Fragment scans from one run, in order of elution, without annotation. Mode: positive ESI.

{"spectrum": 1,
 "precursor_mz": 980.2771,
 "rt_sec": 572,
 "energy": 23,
 "masses": [355.0698, 429.0886, 299.0616, 359.0284, 281.0508, 221.0844, 503.1066, 239.0950, 415.0370, 295.1029, 225.0427, 341.0182, 149.0450, 228.9694, 489.0558, 369.1231, 475.0036, 355.0959, 167.0553, 202.0891, 823.8972, 845.3519],
 "heights": [1000, 869, 691, 407, 399, 330, 321, 268, 225, 183, 172, 147, 138, 104, 90, 89, 72, 70, 58, 57, 46, 42]}

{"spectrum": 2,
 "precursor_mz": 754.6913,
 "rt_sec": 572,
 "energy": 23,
 "masses": [102.1278, 184.0734, 228.9603, 202.0892, 228.9737, 363.2924, 754.6902, 323.0133, 166.9885, 86.0126, 615.8883],
 "heights": [1000, 500, 255, 206, 147, 137, 128, 112, 107, 100, 94]}

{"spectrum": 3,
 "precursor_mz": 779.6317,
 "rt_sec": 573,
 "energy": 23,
 "masses": [184.0732, 779.6304, 228.9638],
 "heights": [1000, 244, 37]}

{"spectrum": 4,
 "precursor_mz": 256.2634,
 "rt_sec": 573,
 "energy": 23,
 "masses": [256.2631],
 "heights": [1000]}

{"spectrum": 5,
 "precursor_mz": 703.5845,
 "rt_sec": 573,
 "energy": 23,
 "masses": [703.5832, 184.0733],
 "heights": [1000, 27]}

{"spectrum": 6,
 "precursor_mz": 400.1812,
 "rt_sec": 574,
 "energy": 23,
 "masses": [400.1809, 116.1074, 178.8315, 63.0131],
 "heights": [1000, 21, 16, 14]}

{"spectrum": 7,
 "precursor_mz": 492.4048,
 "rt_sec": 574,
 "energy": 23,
 "masses": [228.9692, 135.0808, 102.1278, 278.2175, 168.8381, 411.3441, 420.4940, 121.9945],
 "heights": [1000, 658, 549, 498, 479, 448, 421, 413]}

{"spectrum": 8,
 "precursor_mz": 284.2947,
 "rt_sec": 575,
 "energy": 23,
 "masses": [284.2946],
 "heights": [1000]}

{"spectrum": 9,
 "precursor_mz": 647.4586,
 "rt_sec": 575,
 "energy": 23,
 "masses": [647.4587, 441.2905],
 "heights": [1000, 12]}

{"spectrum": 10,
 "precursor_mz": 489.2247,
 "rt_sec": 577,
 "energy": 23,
 "masses": [489.2253, 433.2510, 377.1889, 202.0892, 402.3230, 56.0470, 86.9861, 125.9142, 287.8452, 167.1620],
 "heights": [1000, 29, 21, 17, 11, 10, 10, 10, 9, 9]}

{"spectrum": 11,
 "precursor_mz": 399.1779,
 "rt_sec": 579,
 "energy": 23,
 "masses": [399.1773, 134.1175, 380.3521, 116.1068, 127.1116, 128.1150, 323.2938],
 "heights": [1000, 15, 13, 12, 7, 7, 6]}

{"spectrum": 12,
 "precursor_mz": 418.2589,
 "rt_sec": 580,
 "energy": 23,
 "masses": [202.0777, 228.9608, 83.0522],
 "heights": [1000, 250, 184]}

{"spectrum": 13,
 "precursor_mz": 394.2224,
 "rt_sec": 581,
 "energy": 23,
 "masses": [202.0781, 228.9707, 318.9042, 148.9557],
 "heights": [1000, 463, 179, 160]}

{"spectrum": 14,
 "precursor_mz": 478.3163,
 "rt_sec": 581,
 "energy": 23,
 "masses": [202.0777, 321.8997, 228.9619, 360.0083, 135.9968, 92.8604, 75.0261, 105.9263, 222.2318],
 "heights": [1000, 204, 198, 194, 184, 183, 170, 169, 163]}

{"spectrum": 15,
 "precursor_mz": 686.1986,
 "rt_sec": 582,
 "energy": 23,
 "masses": [431.0870, 202.0777, 357.0676, 429.0891, 430.0889, 361.0267, 355.0703, 359.0292, 643.5858, 686.2023, 360.0289, 239.0949, 644.5908, 565.5172, 221.0841, 343.0163, 228.9657, 73.0468, 588.5020, 225.0437, 356.0698, 331.3914],
 "heights": [1000, 403, 379, 358, 314, 302, 257, 195, 147, 141, 131, 120, 105, 104, 103, 100, 93, 83, 83, 80, 76, 75]}

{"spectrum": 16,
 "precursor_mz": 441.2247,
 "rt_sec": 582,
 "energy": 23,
 "masses": [441.2242, 228.9637, 217.2778, 168.2035],
 "heights": [1000, 9, 5, 5]}

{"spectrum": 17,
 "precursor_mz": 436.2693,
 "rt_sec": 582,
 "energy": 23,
 "masses": [228.9706, 228.9571, 72.0699, 60.9389, 76.8950, 95.0793, 121.1614, 99.8565, 340.1765, 342.1041, 367.3189, 301.2615, 105.0999],
 "heights": [1000, 727, 696, 643, 610, 587, 574, 569, 566, 558, 543, 525, 492]}

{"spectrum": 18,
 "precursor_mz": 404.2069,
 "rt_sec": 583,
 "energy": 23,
 "masses": [61.0653, 168.8454, 357.7887, 280.9234, 269.9924, 284.9563],
 "heights": [1000, 971, 957, 898, 866, 859]}

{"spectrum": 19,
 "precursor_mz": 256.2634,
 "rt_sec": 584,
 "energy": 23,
 "masses": [256.2631],
 "heights": [1000]}

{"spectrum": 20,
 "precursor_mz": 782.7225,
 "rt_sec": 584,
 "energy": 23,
 "masses": [102.1277, 184.0733, 723.4926, 599.5005, 228.9727, 577.5187, 350.6752, 355.0965, 522.5809, 394.0988, 492.9712, 147.8604, 128.8449, 389.3065],
 "heights": [1000, 500, 326, 180, 166, 115, 80, 76, 72, 71, 71, 70, 69, 64]}

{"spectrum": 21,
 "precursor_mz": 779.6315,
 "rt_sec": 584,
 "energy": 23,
 "masses": [184.0733, 779.6281],
 "heights": [1000, 273]}

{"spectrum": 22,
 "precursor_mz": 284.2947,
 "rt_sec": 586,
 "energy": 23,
 "masses": [284.2945],
 "heights": [1000]}

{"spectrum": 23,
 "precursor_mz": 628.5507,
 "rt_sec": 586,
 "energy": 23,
 "masses": [228.9668, 107.2570, 177.5189, 174.2686, 249.5822, 180.2806, 89.2063, 140.1592, 180.2916],
 "heights": [1000, 694, 642, 635, 579, 565, 554, 533, 522]}

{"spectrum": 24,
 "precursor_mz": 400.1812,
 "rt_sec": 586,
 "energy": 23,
 "masses": [400.1811, 134.1173, 301.3341, 362.6505, 122.9130, 102.0671, 238.2256, 117.0164, 70.0385, 252.0513, 308.9068, 202.2328, 95.8780],
 "heights": [1000, 18, 16, 15, 15, 15, 14, 14, 14, 13, 13, 13, 13]}

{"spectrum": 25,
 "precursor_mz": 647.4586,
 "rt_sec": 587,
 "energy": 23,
 "masses": [647.4576, 228.9615, 441.2904, 149.1147, 492.5108, 397.7885, 267.0276, 220.0769, 167.1452, 78.9450, 369.3342],
 "heights": [1000, 14, 10, 8, 7, 7, 7, 7, 7, 7, 7]}

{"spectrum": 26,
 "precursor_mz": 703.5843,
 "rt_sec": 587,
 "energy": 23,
 "masses": [703.5829, 184.0731],
 "heights": [1000, 14]}

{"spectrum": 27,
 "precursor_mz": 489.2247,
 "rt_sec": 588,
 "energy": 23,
 "masses": [489.2250, 433.2511, 377.1868, 228.9728, 202.0892, 400.9856, 257.8455, 292.1642, 328.9081, 150.8532, 400.7629],
 "heights": [1000, 34, 25, 21, 17, 16, 13, 13, 10, 10, 9]}

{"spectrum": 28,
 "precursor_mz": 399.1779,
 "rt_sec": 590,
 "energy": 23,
 "masses": [399.1775, 134.1176, 380.3519, 116.1068, 381.3554, 81.0698, 127.1115, 57.0698],
 "heights": [1000, 19, 12, 10, 8, 7, 6, 6]}

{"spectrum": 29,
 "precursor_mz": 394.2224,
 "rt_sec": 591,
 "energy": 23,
 "masses": [228.9666, 115.9201, 154.0016, 96.8959, 298.3226, 116.9767, 215.8320, 282.0500, 92.9731],
 "heights": [1000, 537, 529, 505, 480, 469, 457, 445, 423]}

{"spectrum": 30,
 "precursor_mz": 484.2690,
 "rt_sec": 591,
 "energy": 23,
 "masses": [484.2749, 467.3585, 399.1776, 133.0862, 89.0599, 228.9688, 413.2246, 127.1536, 177.1124, 66.9513, 164.0655, 202.9530, 458.6598, 193.7733],
 "heights": [1000, 143, 136, 96, 90, 89, 63, 55, 55, 54, 53, 50, 49, 46]}

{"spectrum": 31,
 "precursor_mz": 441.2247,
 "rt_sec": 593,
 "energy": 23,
 "masses": [441.2242, 228.9586, 342.7956],
 "heights": [1000, 7, 5]}

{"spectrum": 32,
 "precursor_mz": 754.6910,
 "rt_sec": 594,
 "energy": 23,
 "masses": [102.1277, 184.0735, 228.9695, 720.4561, 187.0084, 532.4019, 166.8691, 271.9584, 500.5280],
 "heights": [1000, 418, 409, 159, 155, 140, 138, 138, 133]}

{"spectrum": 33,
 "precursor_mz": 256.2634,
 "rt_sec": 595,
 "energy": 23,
 "masses": [256.2631],
 "heights": [1000]}

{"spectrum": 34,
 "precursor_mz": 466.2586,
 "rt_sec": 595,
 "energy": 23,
 "masses": [399.3614, 58.9631, 143.0936, 195.1861, 66.9112, 59.9174],
 "heights": [1000, 892, 878, 868, 800, 777]}

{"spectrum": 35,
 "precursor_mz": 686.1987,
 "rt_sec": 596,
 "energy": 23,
 "masses": [431.0863, 429.0886, 357.0681, 430.0902, 355.0696, 202.0777, 356.0706, 361.0278, 643.5867, 359.0289, 686.2031, 360.0304, 239.0946, 225.0437, 343.0157, 644.5942, 221.0856, 342.0193, 299.0634, 341.0191, 384.3206, 433.0404],
 "heights": [1000, 515, 360, 356, 326, 278, 208, 192, 165, 159, 153, 123, 108, 101, 100, 92, 91, 89, 88, 76, 73, 63]}

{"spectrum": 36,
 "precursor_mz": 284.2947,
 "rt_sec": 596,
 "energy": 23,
 "masses": [284.2946, 202.0782],
 "heights": [1000, 7]}

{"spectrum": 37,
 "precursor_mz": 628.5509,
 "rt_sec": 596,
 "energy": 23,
 "masses": [202.0777, 228.9612, 203.0828, 554.6193, 259.8650],
 "heights": [1000, 271, 181, 169, 136]}

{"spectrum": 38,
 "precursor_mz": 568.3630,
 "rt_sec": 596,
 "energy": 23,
 "masses": [202.0782, 483.2725, 228.9664],
 "heights": [1000, 209, 152]}

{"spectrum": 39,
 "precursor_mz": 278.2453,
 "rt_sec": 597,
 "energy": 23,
 "masses": [202.0778, 278.2454, 124.9305, 149.0236, 80.0034],
 "heights": [1000, 940, 162, 153, 118]}

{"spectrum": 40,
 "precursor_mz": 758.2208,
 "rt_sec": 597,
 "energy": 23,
 "masses": [299.0618, 429.0889, 355.0698, 503.1078, 415.0363, 184.0733, 281.0510, 359.0285, 202.0782, 221.0846, 239.0957, 225.0431, 149.0453, 341.0182, 295.1038, 167.0556, 758.2235, 503.1517, 429.1235, 355.0960, 107.9955, 80.9870],
 "heights": [1000, 627, 593, 545, 510, 507, 494, 274, 236, 191, 179, 108, 105, 90, 87, 77, 72, 61, 54, 53, 51, 46]}

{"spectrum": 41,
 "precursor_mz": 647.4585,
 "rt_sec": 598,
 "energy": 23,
 "masses": [647.4584, 441.2913],
 "heights": [1000, 9]}

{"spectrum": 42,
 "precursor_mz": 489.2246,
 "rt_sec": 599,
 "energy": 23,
 "masses": [489.2253, 433.2515, 377.1876, 433.4114, 169.0370, 158.0783, 358.3207, 98.1199, 219.0421, 228.9574, 112.9681, 408.8417],
 "heights": [1000, 35, 25, 12, 10, 10, 10, 10, 10, 10, 9, 9]}

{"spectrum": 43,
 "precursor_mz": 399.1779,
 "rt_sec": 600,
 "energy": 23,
 "masses": [399.1776, 116.1071, 134.1176, 380.3524, 381.3553, 57.0699, 228.9670],
 "heights": [1000, 15, 11, 11, 8, 6, 5]}

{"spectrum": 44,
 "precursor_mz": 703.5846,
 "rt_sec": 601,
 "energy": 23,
 "masses": [703.5832, 184.0735, 117.1461, 228.9641, 82.0983, 88.9975, 97.0501, 358.9554, 512.7399, 162.0058, 126.1555, 244.7926],
 "heights": [1000, 84, 15, 14, 13, 12, 12, 12, 11, 11, 10, 10]}

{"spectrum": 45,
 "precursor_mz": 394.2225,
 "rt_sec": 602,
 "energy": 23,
 "masses": [228.9673, 131.0415, 62.9550, 275.8214, 370.4479, 378.6769, 109.9936],
 "heights": [1000, 634, 595, 581, 578, 569, 542]}

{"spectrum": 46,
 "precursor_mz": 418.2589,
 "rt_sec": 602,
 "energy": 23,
 "masses": [202.0892, 418.2540, 414.1563, 67.8999],
 "heights": [1000, 730, 605, 555]}

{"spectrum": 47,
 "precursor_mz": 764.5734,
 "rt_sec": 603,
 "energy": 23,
 "masses": [102.1277, 663.4525, 607.3909, 184.0735, 228.9676],
 "heights": [1000, 223, 130, 107, 39]}

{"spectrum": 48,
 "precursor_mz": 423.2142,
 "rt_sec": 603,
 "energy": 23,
 "masses": [423.2139, 256.2024, 241.1571, 100.8623, 89.8993, 274.7445],
 "heights": [1000, 11, 10, 10, 9, 9]}

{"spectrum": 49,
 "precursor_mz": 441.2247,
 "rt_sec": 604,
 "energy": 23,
 "masses": [441.2244, 228.9682, 222.9968, 115.9221, 83.9181, 135.1041, 307.1961, 203.9232],
 "heights": [1000, 9, 7, 6, 6, 5, 5, 5]}

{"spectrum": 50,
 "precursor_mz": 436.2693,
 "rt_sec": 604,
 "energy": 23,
 "masses": [228.9616, 202.0893, 371.0227, 84.9954, 78.1100, 69.0724],
 "heights": [1000, 944, 568, 504, 456, 437]}

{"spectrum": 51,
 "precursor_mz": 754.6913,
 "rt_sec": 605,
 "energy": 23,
 "masses": [102.1277, 184.0733, 695.4635, 497.1327, 96.0535, 144.9463, 563.6259, 215.1190, 221.0602, 288.2000],
 "heights": [1000, 392, 172, 170, 152, 152, 149, 145, 140, 136]}

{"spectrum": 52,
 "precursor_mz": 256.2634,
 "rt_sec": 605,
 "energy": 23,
 "masses": [256.2631],
 "heights": [1000]}

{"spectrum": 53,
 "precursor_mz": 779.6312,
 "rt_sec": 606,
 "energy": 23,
 "masses": [184.0733, 779.6266, 228.9677],
 "heights": [1000, 224, 69]}

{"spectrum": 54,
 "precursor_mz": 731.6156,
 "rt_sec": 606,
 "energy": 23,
 "masses": [731.6146, 184.0735],
 "heights": [1000, 9]}

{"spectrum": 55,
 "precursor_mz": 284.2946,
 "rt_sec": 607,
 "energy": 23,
 "masses": [284.2947],
 "heights": [1000]}

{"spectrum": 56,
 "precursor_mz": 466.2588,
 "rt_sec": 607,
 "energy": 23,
 "masses": [228.9710, 159.0611, 129.8571, 239.8896],
 "heights": [1000, 629, 542, 527]}

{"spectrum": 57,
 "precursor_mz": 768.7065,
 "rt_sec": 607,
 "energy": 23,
 "masses": [184.0738, 202.0892, 102.1278, 340.9305, 424.1709, 88.1122, 280.2865, 220.8206],
 "heights": [1000, 364, 336, 296, 285, 278, 266, 255]}

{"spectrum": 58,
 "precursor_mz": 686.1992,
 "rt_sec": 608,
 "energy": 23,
 "masses": [431.0863, 429.0890, 357.0668, 430.0909, 355.0706, 361.0261, 359.0287, 686.1989, 643.5877, 360.0293, 356.0705, 225.0437, 341.0189, 588.5059, 644.5911, 343.0164, 221.0852, 228.9711, 391.3090, 371.1000, 239.0951, 463.0358],
 "heights": [1000, 474, 423, 404, 313, 242, 204, 191, 186, 148, 126, 109, 98, 97, 92, 92, 88, 78, 63, 62, 60, 59]}

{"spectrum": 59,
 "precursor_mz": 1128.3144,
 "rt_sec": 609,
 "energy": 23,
 "masses": [355.0698, 429.0884, 221.0847, 299.0613, 430.0896, 356.0707, 359.0277, 239.0947, 281.0508, 225.0429, 415.0368, 360.0296, 300.0628, 341.0186, 149.0450, 295.1034, 228.9703, 355.0959, 503.1075, 504.1109, 416.0349, 296.1017],
 "heights": [1000, 568, 446, 443, 370, 352, 312, 293, 250, 185, 165, 126, 119, 111, 110, 107, 87, 73, 72, 68, 60, 52]}

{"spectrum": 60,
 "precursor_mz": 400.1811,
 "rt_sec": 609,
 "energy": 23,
 "masses": [400.1810, 73.0380, 75.0734, 282.8882, 270.8413, 127.9158],
 "heights": [1000, 17, 15, 14, 14, 13]}

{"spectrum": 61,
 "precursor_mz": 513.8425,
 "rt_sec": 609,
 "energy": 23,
 "masses": [228.9723, 268.7808],
 "heights": [1000, 967]}

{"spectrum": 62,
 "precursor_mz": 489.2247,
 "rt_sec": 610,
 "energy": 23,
 "masses": [489.2252, 433.2507, 377.1877, 202.0658, 400.9846, 90.1234, 458.0765, 416.7607, 121.9886],
 "heights": [1000, 36, 23, 14, 12, 9, 9, 8, 8]}

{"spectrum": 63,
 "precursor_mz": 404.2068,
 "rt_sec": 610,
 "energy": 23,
 "masses": [63.9821, 286.9905, 346.6767, 199.8153, 106.9593, 304.9841, 86.1107],
 "heights": [1000, 993, 993, 977, 966, 960, 935]}

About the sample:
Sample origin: Homo sapiens
Mass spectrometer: Thermo Orbitrap Exploris 240
Run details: material: cultured fibroblast cells; treatment: mock infection; strain: HFF-hTERT fibroblasts; time: 24 hours post infection; chromatography: Reversed phase; Phenomenex Kinetex C18 (100 x 2.1mm,2.6um)
Project: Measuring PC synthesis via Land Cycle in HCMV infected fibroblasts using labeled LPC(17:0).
